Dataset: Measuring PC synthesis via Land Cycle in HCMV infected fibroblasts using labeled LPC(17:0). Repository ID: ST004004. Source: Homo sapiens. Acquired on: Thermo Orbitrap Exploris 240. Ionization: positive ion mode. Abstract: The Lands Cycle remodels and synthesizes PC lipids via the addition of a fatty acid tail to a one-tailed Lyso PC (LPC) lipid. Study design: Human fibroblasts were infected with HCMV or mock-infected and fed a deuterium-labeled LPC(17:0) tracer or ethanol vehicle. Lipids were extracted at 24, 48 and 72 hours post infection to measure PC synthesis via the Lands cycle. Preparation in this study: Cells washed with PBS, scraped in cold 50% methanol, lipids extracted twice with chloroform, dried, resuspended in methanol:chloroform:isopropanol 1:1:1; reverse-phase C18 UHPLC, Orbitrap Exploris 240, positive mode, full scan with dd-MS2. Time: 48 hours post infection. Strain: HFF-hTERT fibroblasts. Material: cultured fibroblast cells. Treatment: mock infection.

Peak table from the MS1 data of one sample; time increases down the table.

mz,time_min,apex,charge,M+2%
488.6552,1.47,2.4e5,-,-
954.3217,1.47,2.4e5,1,-
724.4838,1.47,2.3e5,-,-
1293.1982,1.47,2.2e5,-,-
550.6079,1.47,2.2e5,-,-
1302.1489,1.47,1.8e5,-,-
1283.2875,1.47,1.6e5,-,-
1286.2450,1.47,1.5e5,-,-
1074.2329,1.47,1.1e5,-,-
836.4074,1.47,1.1e5,-,-
1302.0743,1.47,1.1e5,-,-
695.5044,1.47,9.4e4,-,-
964.3067,1.47,8.1e4,-,-
1279.2944,1.47,8.1e4,-,-
694.5059,1.47,7.5e4,-,-
670.5192,1.47,7.3e4,-,-
814.4173,1.47,6.9e4,-,-
1064.3226,1.47,6.8e4,-,-
1289.2788,1.47,6.6e4,-,-
728.4780,1.47,6.6e4,-,-
1032.8664,1.47,6.5e4,-,-
1029.3890,1.47,6.5e4,-,-
776.0078,1.47,5.4e4,-,-
952.8424,1.47,5.2e4,-,-
958.3152,1.48,3.9e5,-,-
1310.0605,1.48,3.6e5,-,-
898.3598,1.48,3.1e5,-,-
1016.2740,1.48,2.4e5,-,-
781.4809,1.48,2.2e5,-,-
760.6249,1.48,2.2e5,-,-
764.6185,1.48,2.2e5,-,-
546.6138,1.48,2.1e5,-,-
757.6654,1.48,1.9e5,-,-
434.6908,1.48,1.7e5,-,-
771.5703,1.48,1.6e5,-,-
1299.1121,1.48,1.4e5,-,-
812.4203,1.48,1.4e5,-,-
1276.3353,1.48,1.2e5,-,-
766.6153,1.48,1.2e5,-,-
758.6271,1.48,1.2e5,-,-
950.8824,1.48,8.2e4,-,-
693.5080,1.48,7.8e4,-,-
768.6123,1.48,7.7e4,-,-
841.4001,1.48,7.5e4,-,-
1036.3385,1.48,6.9e4,-,-
1425.9796,1.48,6.9e4,-,-
1423.9818,1.48,6.9e4,-,-
1479.9444,1.48,6.0e4,-,-
957.8350,1.48,5.9e4,-,-
1330.1287,1.48,5.9e4,-,-
1058.8865,1.48,5.3e4,-,-
784.4396,1.49,6.3e5,1,57
775.4902,1.49,4.2e5,-,-
772.5318,1.49,4.2e5,-,-
606.5695,1.49,3.1e5,-,-
762.6219,1.49,2.3e5,-,-
1290.2416,1.49,1.7e5,-,-
962.3096,1.49,1.5e5,-,-
1280.3302,1.49,1.4e5,-,-
904.3510,1.49,1.1e5,-,-
948.4041,1.49,9.6e4,1,69
953.8408,1.49,9.6e4,-,-
365.1054,1.49,9.5e4,-,-
776.4517,1.49,8.9e4,-,-
810.4233,1.49,8.7e4,-,-
1282.3270,1.49,8.5e4,-,-
777.9681,1.49,7.6e4,-,-
1066.7992,1.49,7.1e4,-,-
721.4887,1.49,7.0e4,-,-
1661.8107,1.49,6.6e4,-,-
1063.8418,1.49,6.3e4,-,-
947.8866,1.49,6.3e4,-,-
893.4047,1.49,5.9e4,-,-
1060.8451,1.49,5.8e4,-,-
1213.6941,1.49,5.6e4,-,-
895.4014,1.49,5.4e4,-,-
490.6523,1.50,2.6e5,-,-
776.5258,1.50,2.3e5,-,-
1301.1099,1.50,2.1e5,-,-
1018.2706,1.50,2.0e5,-,-
1295.1970,1.50,2.0e5,-,-
788.4334,1.50,2.0e5,-,-
1291.1999,1.50,2.0e5,-,-
759.6626,1.50,1.9e5,-,-
1278.3324,1.50,1.4e5,-,-
811.4223,1.50,1.2e5,-,-
951.3629,1.50,1.1e5,1,98
778.9663,1.50,9.9e4,-,-
564.3589,1.50,8.1e4,-,-
1067.7983,1.50,7.7e4,1,-
388.2542,1.50,7.6e4,-,-
781.9624,1.50,7.6e4,-,-
602.5755,1.50,7.1e4,-,-
1294.2346,1.50,6.7e4,-,-
1481.9396,1.50,6.4e4,-,-
1270.4186,1.50,6.2e4,-,-
871.3774,1.50,6.2e4,-,-
1427.9766,1.50,5.9e4,-,-
1421.9833,1.50,5.9e4,-,-
778.4830,1.50,5.7e4,-,-
